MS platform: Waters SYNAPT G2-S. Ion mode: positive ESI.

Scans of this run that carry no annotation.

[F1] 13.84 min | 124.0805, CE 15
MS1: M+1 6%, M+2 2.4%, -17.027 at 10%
dominant (> 70 %): 97.0710; 124.0793 | major (30–70 %): 94.0576

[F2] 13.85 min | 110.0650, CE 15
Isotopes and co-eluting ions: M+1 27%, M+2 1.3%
dominant (> 70 %): 100.9503 | major (30–70 %): 81.9304; 82.0603; 98.9449; 98.9525

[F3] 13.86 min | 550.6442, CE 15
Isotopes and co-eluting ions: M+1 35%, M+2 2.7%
dominant (> 70 %): 550.6453 | minor (10–30 %): 298.3483 | trace (≤ 10 %): 67.0753; 296.3310; 316.3643; 366.8803; 408.2327; 465.0232; 473.0403; 548.3347

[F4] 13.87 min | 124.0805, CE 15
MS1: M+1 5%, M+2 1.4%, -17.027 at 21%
dominant (> 70 %): 79.0492; 106.0583; 110.0662 | major (30–70 %): 78.0401; 124.0789

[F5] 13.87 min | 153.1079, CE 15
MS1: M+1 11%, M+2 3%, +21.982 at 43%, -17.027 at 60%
dominant (> 70 %): 56.0431; 92.0177; 110.0662; 112.0729; 112.0817; 123.0492 | major (30–70 %): 70.9503; 71.0539

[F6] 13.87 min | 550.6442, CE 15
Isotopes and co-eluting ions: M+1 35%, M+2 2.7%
dominant (> 70 %): 550.6444 | trace (≤ 10 %): 89.0520; 281.3318; 289.0879; 298.3451; 298.3530; 299.3505; 335.0547; 355.4128; 433.2261

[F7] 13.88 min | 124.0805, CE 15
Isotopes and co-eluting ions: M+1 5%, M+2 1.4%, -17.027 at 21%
dominant (> 70 %): 83.2563; 124.0842 | major (30–70 %): 107.0529; 111.0878

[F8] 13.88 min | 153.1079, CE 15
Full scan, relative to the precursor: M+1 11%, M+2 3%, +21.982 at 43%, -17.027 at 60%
dominant (> 70 %): 110.0649 | major (30–70 %): 78.0227; 123.0881; 128.0568; 136.0793 | minor (10–30 %): 72.9315

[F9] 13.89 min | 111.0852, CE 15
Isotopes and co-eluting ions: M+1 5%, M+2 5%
dominant (> 70 %): 111.0885 | minor (10–30 %): 52.0394; 54.9639; 58.9802; 90.9535; 95.0522; 103.0302; 105.1393 | trace (≤ 10 %): 65.0476; 104.8628

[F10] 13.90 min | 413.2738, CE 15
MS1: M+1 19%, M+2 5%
dominant (> 70 %): 413.2758 | major (30–70 %): 91.0474; 142.1293; 147.0756; 171.0713; 203.0308 | minor (10–30 %): 187.0425; 225.1101; 279.2040; 336.0570

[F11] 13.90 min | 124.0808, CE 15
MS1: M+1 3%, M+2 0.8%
dominant (> 70 %): 124.0805 | major (30–70 %): 107.6257 | minor (10–30 %): 58.7374; 99.6124; 109.0705; 111.0842

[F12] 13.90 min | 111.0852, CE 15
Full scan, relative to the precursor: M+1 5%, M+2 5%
dominant (> 70 %): 111.0855 | major (30–70 %): 73.1275 | minor (10–30 %): 81.9298

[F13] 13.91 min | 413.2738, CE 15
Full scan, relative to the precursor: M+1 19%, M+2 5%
dominant (> 70 %): 413.2733 | minor (10–30 %): 185.0833; 316.1894 | trace (≤ 10 %): 97.0580; 125.0747; 181.8961; 194.0339; 209.0277; 220.0168; 332.6799

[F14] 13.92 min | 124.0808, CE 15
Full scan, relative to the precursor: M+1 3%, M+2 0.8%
dominant (> 70 %): 124.0818

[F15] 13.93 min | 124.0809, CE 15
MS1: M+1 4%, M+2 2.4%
dominant (> 70 %): 55.9837 | major (30–70 %): 50.9385; 82.9479; 88.8645; 97.0680

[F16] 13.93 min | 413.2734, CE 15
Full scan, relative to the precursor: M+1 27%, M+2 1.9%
dominant (> 70 %): 216.8347; 413.2744 | major (30–70 %): 273.8528; 301.1425; 344.3027; 380.1456 | minor (10–30 %): 72.9731; 249.0889; 302.1891; 397.3134

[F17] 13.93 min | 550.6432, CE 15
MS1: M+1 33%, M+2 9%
dominant (> 70 %): 550.6439 | trace (≤ 10 %): 215.1100; 298.3439; 299.3500; 326.7998; 394.8275; 434.8921; 479.7884; 495.2475; 535.4647

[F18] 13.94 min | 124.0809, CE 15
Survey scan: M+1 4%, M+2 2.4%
dominant (> 70 %): 108.0350

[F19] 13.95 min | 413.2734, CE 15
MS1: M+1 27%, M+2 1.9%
dominant (> 70 %): 413.2740 | major (30–70 %): 263.2373; 301.1375; 302.1475 | minor (10–30 %): 146.0675; 161.9687; 227.1413; 291.0918; 313.1949; 397.2780

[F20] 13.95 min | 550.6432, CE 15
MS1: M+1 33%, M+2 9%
dominant (> 70 %): 550.6440 | trace (≤ 10 %): 195.9598; 217.1246; 255.2281; 284.0366; 298.3413; 298.3506; 449.0671; 479.7908; 494.7827

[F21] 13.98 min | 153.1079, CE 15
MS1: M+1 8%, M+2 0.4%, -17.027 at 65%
dominant (> 70 %): 51.9221; 93.1167; 118.8920; 118.9369; 140.8256; 142.0930; 153.1056 | major (30–70 %): 96.0508; 110.1262; 129.0610

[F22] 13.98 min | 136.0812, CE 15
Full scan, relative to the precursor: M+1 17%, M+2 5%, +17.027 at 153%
dominant (> 70 %): 96.0618; 96.9540; 121.0669 | major (30–70 %): 80.0415; 110.0500; 110.0615; 123.0504; 128.9155

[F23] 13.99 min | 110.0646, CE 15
dominant (> 70 %): 110.0643 | minor (10–30 %): 66.3380; 70.0585; 97.0257

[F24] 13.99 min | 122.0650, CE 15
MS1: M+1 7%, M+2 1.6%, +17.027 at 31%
dominant (> 70 %): 122.0663 | major (30–70 %): 56.0432

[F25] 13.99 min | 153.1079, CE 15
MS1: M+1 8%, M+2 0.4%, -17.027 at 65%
dominant (> 70 %): 98.0650; 153.1066 | major (30–70 %): 114.1001; 139.0917 | minor (10–30 %): 81.0386; 113.1004; 125.0658

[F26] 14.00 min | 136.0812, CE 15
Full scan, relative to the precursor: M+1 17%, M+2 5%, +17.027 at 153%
dominant (> 70 %): 94.0593; 136.0817 | major (30–70 %): 68.0427; 93.0391; 95.0763; 98.9536; 109.0663; 109.0720 | minor (10–30 %): 121.0670; 122.0924

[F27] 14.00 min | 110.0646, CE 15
dominant (> 70 %): 100.9519; 110.0632 | major (30–70 %): 81.9297; 85.0673; 95.0525

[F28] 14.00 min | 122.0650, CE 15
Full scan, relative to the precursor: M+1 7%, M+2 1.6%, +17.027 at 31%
dominant (> 70 %): 81.0499; 122.0631 | major (30–70 %): 83.0514; 92.0423

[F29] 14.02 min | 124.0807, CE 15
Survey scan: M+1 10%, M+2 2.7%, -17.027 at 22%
dominant (> 70 %): 69.7924; 124.0816 | major (30–70 %): 69.2506; 81.6767; 85.4557; 119.5096 | minor (10–30 %): 99.0156

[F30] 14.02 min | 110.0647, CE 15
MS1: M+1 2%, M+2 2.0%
dominant (> 70 %): 81.5527 | major (30–70 %): 50.8060; 51.3368; 51.4580; 79.0318; 110.0638 | minor (10–30 %): 81.3412

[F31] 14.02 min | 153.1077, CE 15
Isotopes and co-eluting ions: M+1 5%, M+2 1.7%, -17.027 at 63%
dominant (> 70 %): 103.0224; 126.0951; 126.1028; 153.1096 | major (30–70 %): 126.0823

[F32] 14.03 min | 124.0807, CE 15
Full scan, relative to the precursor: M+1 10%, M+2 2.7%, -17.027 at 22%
dominant (> 70 %): 77.0045 | major (30–70 %): 83.0510; 96.0501; 109.0344

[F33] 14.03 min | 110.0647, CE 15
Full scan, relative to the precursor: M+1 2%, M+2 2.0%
dominant (> 70 %): 95.0551; 110.0667 | major (30–70 %): 98.9537

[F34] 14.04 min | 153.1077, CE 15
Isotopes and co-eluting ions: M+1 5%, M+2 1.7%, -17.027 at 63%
dominant (> 70 %): 99.0488; 110.0645; 114.0969 | major (30–70 %): 72.0743; 112.0780; 124.1046; 153.1086 | minor (10–30 %): 96.0868; 98.0645; 126.0940

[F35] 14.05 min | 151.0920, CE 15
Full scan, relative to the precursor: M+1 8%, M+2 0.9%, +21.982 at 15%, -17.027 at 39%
dominant (> 70 %): 110.0661 | major (30–70 %): 93.0487; 96.0487; 110.0772; 111.0714; 111.0861; 112.0798; 113.1229; 114.0945; 151.0894

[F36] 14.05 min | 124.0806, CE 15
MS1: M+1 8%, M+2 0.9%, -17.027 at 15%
dominant (> 70 %): 124.0807 | minor (10–30 %): 63.6668; 80.0415; 115.4903

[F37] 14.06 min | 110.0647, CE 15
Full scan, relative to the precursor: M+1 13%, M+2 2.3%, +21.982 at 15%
dominant (> 70 %): 110.0660 | major (30–70 %): 71.0544; 93.0362

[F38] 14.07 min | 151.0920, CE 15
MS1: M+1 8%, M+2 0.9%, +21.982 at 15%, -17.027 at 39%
dominant (> 70 %): 98.0659 | major (30–70 %): 79.0485; 84.0743; 110.0623; 110.0679; 111.0725; 135.0695; 151.0918 | minor (10–30 %): 109.0717; 111.0685

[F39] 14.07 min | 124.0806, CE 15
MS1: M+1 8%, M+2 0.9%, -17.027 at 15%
dominant (> 70 %): 108.0597; 111.0848; 124.0800 | major (30–70 %): 109.0684

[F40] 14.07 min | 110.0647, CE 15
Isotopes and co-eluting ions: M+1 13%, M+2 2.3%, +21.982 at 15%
dominant (> 70 %): 70.0587; 110.0658

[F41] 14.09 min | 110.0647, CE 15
dominant (> 70 %): 50.9609; 65.0333; 91.0618; 99.9410; 110.0639 | major (30–70 %): 96.0465; 110.0683

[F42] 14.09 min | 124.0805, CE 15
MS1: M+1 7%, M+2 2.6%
dominant (> 70 %): 83.0659 | major (30–70 %): 98.0623 | minor (10–30 %): 83.0526; 124.0805

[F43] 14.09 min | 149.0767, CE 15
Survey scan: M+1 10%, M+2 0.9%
dominant (> 70 %): 110.0650; 149.0784 | major (30–70 %): 105.0410; 111.0747; 124.0709; 136.0780 | minor (10–30 %): 68.0423; 108.0483; 110.0745; 121.0570

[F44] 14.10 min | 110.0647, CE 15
dominant (> 70 %): 110.0659 | major (30–70 %): 56.8781; 70.0568; 72.8242; 81.9305

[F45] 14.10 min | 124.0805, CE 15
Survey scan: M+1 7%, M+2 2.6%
dominant (> 70 %): 80.0413; 124.0792

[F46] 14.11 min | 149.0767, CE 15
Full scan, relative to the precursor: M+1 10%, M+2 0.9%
dominant (> 70 %): 110.0753; 111.0728 | major (30–70 %): 69.0506; 93.0498; 96.0491; 109.0713; 110.0680; 122.0643 | minor (10–30 %): 134.0770; 147.0703

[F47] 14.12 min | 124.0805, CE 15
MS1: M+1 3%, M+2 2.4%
dominant (> 70 %): 83.0535; 107.0564; 108.0761 | major (30–70 %): 84.0382; 84.0510; 107.0510

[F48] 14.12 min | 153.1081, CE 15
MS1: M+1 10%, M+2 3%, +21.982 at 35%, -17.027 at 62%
dominant (> 70 %): 106.0591; 153.1069 | major (30–70 %): 67.0213; 73.0686

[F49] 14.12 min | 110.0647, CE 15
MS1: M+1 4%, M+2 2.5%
dominant (> 70 %): 110.0644 | trace (≤ 10 %): 70.0578

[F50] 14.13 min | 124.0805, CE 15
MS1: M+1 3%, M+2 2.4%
dominant (> 70 %): 124.0806 | major (30–70 %): 80.0416; 83.0513; 108.0749 | minor (10–30 %): 110.0647

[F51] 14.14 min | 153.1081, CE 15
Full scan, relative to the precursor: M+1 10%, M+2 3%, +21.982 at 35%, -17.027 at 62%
dominant (> 70 %): 72.0730; 126.0985 | major (30–70 %): 95.0573; 110.0599; 112.0771; 114.0971; 121.0690; 123.0604; 127.1157; 153.1056

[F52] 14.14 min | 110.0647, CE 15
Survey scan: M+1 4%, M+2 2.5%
dominant (> 70 %): 110.0651 | major (30–70 %): 94.4539

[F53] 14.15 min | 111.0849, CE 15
dominant (> 70 %): 85.0061; 111.0846 | major (30–70 %): 76.0717; 81.9811; 84.9927; 90.9556; 104.9738 | minor (10–30 %): 52.0464; 70.0568; 86.9566

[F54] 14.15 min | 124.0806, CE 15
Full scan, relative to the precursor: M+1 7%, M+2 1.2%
dominant (> 70 %): 99.1934 | major (30–70 %): 69.7831; 111.0866; 124.0793

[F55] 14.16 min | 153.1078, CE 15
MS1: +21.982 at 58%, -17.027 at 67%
dominant (> 70 %): 153.1089 | minor (10–30 %): 95.0552; 96.0767; 126.0249; 126.0961 | trace (≤ 10 %): 71.0545; 80.0402; 123.0482

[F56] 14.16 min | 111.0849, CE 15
dominant (> 70 %): 111.0829 | major (30–70 %): 71.9439 | minor (10–30 %): 59.5941; 70.0573

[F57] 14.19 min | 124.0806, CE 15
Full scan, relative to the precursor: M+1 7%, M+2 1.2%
dominant (> 70 %): 107.0553 | major (30–70 %): 97.0676

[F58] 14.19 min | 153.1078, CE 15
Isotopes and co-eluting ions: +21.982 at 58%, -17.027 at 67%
dominant (> 70 %): 112.0805; 153.1060 | major (30–70 %): 72.9286; 95.0551; 97.1125 | minor (10–30 %): 56.0432; 114.0930; 136.0814

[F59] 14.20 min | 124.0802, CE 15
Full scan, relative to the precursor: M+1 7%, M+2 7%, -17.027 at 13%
dominant (> 70 %): 94.0611 | major (30–70 %): 61.9519; 99.0188

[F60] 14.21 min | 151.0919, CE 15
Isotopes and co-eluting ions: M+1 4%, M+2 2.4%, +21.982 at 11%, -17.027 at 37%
dominant (> 70 %): 111.0733; 122.0669 | major (30–70 %): 69.9744; 72.9286; 95.0547; 107.0300; 110.0500; 110.0655; 112.0786 | minor (10–30 %): 110.0767

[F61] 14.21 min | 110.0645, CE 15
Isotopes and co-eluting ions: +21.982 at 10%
dominant (> 70 %): 70.0568; 104.1058 | major (30–70 %): 84.9292; 85.1479

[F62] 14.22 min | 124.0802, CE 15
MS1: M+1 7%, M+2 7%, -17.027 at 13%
dominant (> 70 %): 70.0604; 71.0320; 124.0817 | major (30–70 %): 116.9899

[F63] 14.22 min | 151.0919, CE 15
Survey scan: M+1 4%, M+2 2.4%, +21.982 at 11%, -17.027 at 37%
dominant (> 70 %): 134.0657 | major (30–70 %): 83.0533; 109.0698 | minor (10–30 %): 83.0408; 86.0650; 107.0676; 109.0431; 110.0650; 111.0847; 114.0965

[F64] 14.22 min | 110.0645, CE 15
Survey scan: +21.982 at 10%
dominant (> 70 %): 69.0454; 100.9488; 110.0654 | major (30–70 %): 70.0605

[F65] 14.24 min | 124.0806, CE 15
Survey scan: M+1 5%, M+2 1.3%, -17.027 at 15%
dominant (> 70 %): 124.0792 | minor (10–30 %): 70.9533; 96.0497

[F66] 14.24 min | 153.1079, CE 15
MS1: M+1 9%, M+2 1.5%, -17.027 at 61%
dominant (> 70 %): 153.1068 | major (30–70 %): 72.0868 | minor (10–30 %): 114.0837; 117.0759; 142.0735

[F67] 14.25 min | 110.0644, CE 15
dominant (> 70 %): 110.0638 | minor (10–30 %): 98.0392

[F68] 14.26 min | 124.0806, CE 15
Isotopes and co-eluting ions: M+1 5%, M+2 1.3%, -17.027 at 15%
dominant (> 70 %): 124.0796 | major (30–70 %): 71.0025

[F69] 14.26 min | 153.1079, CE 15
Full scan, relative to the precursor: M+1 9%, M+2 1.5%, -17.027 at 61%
dominant (> 70 %): 112.0814 | major (30–70 %): 90.1217; 108.0510; 110.0632; 111.0734; 136.0827; 138.0959; 153.1109

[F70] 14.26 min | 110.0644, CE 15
dominant (> 70 %): 98.9535

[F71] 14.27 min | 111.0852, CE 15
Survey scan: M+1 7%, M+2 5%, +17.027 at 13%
dominant (> 70 %): 73.9373; 78.0071 | major (30–70 %): 78.8899; 85.0688; 85.0791; 92.9265; 97.8998; 99.8994; 107.1459; 111.0860

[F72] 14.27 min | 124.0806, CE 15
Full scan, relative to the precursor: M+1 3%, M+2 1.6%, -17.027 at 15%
dominant (> 70 %): 124.0814 | major (30–70 %): 108.0614 | minor (10–30 %): 65.9265; 86.0478

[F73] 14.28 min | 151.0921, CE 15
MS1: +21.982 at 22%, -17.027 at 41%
dominant (> 70 %): 111.0707 | major (30–70 %): 108.0733; 111.0748; 112.0794; 137.0661; 138.0932

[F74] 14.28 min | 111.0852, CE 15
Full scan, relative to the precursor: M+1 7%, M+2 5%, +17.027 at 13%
dominant (> 70 %): 111.0831 | major (30–70 %): 85.1701

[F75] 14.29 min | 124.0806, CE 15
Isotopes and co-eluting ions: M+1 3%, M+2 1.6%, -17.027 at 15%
dominant (> 70 %): 111.0857 | major (30–70 %): 97.0686; 111.0725; 124.0793

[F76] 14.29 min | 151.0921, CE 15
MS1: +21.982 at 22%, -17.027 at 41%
dominant (> 70 %): 96.0465; 111.0682; 122.0766 | major (30–70 %): 60.9698; 107.0555; 110.0627; 110.0680

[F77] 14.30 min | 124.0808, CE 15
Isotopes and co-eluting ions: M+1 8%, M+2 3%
dominant (> 70 %): 51.0659; 124.0825 | major (30–70 %): 81.8822 | minor (10–30 %): 66.0699; 124.0770

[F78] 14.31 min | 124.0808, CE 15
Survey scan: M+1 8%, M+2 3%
dominant (> 70 %): 124.0809 | major (30–70 %): 107.0521; 110.0647

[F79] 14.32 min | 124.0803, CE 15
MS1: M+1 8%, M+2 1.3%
dominant (> 70 %): 117.1469 | major (30–70 %): 50.8990; 64.0282; 66.8847; 83.1163; 88.0688; 90.1125; 91.0890; 96.9720; 124.0791

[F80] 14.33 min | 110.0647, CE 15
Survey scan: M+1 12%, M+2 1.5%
dominant (> 70 %): 110.0650 | major (30–70 %): 103.9306 | minor (10–30 %): 79.0424

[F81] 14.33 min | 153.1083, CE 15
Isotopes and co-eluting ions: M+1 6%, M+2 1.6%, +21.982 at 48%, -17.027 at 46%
dominant (> 70 %): 71.0531; 96.0486; 107.0510; 109.0822 | major (30–70 %): 72.9286; 153.1056

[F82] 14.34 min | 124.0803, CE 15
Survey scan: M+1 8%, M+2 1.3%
dominant (> 70 %): 107.0555; 109.0704; 124.0792 | major (30–70 %): 83.0526; 94.0573

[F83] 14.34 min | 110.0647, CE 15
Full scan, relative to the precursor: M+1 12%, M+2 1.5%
dominant (> 70 %): 70.1885; 110.0672

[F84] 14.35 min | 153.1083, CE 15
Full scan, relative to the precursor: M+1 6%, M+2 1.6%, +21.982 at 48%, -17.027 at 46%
dominant (> 70 %): 72.9298; 112.0813 | major (30–70 %): 98.0641; 125.0154; 125.0771; 129.0626; 153.1084

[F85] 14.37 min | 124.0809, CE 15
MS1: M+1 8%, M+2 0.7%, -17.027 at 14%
dominant (> 70 %): 85.1907; 118.4229 | major (30–70 %): 83.0533; 124.0801

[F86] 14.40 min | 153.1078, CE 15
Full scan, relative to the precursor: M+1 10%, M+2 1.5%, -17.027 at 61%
dominant (> 70 %): 139.1045 | minor (10–30 %): 71.0554; 75.0190; 84.0723; 96.0739; 110.0652; 111.0846; 136.0813

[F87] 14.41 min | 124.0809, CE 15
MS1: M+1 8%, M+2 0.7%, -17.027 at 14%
dominant (> 70 %): 68.0439; 124.0819 | major (30–70 %): 83.0523; 95.0551; 107.0573

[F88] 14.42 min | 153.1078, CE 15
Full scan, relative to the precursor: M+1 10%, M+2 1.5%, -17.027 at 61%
dominant (> 70 %): 114.0945; 153.1082 | major (30–70 %): 98.0641; 120.9891; 122.0642; 136.1073 | minor (10–30 %): 96.0732

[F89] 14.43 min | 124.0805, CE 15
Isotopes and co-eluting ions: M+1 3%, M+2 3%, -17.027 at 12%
dominant (> 70 %): 91.5338 | major (30–70 %): 74.2054; 87.7772; 107.0558; 124.0804

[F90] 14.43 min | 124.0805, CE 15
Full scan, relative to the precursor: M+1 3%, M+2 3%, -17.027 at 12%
dominant (> 70 %): 124.0828 | major (30–70 %): 98.0748; 110.0660 | minor (10–30 %): 83.0559

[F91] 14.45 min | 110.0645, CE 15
dominant (> 70 %): 78.0264; 96.0482 | major (30–70 %): 62.9522; 76.9239; 110.0661

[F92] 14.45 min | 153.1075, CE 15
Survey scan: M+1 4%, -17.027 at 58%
dominant (> 70 %): 112.0804; 153.1094 | major (30–70 %): 110.0615

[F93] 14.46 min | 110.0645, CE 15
dominant (> 70 %): 83.3323

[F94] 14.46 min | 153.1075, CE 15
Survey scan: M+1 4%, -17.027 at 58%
dominant (> 70 %): 72.0733; 153.1092 | major (30–70 %): 112.0839; 126.0923

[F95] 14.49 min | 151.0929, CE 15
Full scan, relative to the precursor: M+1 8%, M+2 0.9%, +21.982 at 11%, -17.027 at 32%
dominant (> 70 %): 109.0685 | major (30–70 %): 65.0301; 97.0698; 104.0263; 124.0631; 127.1154 | minor (10–30 %): 92.0423; 98.0633; 134.0667; 138.8220

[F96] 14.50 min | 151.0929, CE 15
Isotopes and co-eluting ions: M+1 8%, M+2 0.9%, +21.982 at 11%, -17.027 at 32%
dominant (> 70 %): 72.0743; 96.0481 | major (30–70 %): 94.0591; 110.0635; 112.0789; 114.0953

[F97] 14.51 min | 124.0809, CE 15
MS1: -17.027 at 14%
dominant (> 70 %): 64.3252; 95.1893; 96.4361 | major (30–70 %): 68.3928

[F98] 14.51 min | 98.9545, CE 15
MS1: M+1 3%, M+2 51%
dominant (> 70 %): 78.9504

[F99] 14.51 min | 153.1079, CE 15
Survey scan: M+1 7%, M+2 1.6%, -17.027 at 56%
dominant (> 70 %): 83.0612; 110.0752; 111.0658; 126.1011; 153.1061 | major (30–70 %): 95.0531; 111.0830; 112.1163; 114.0921; 114.0981

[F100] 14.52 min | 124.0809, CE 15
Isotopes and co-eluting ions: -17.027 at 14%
dominant (> 70 %): 124.0815 | major (30–70 %): 64.5160 | minor (10–30 %): 84.0742
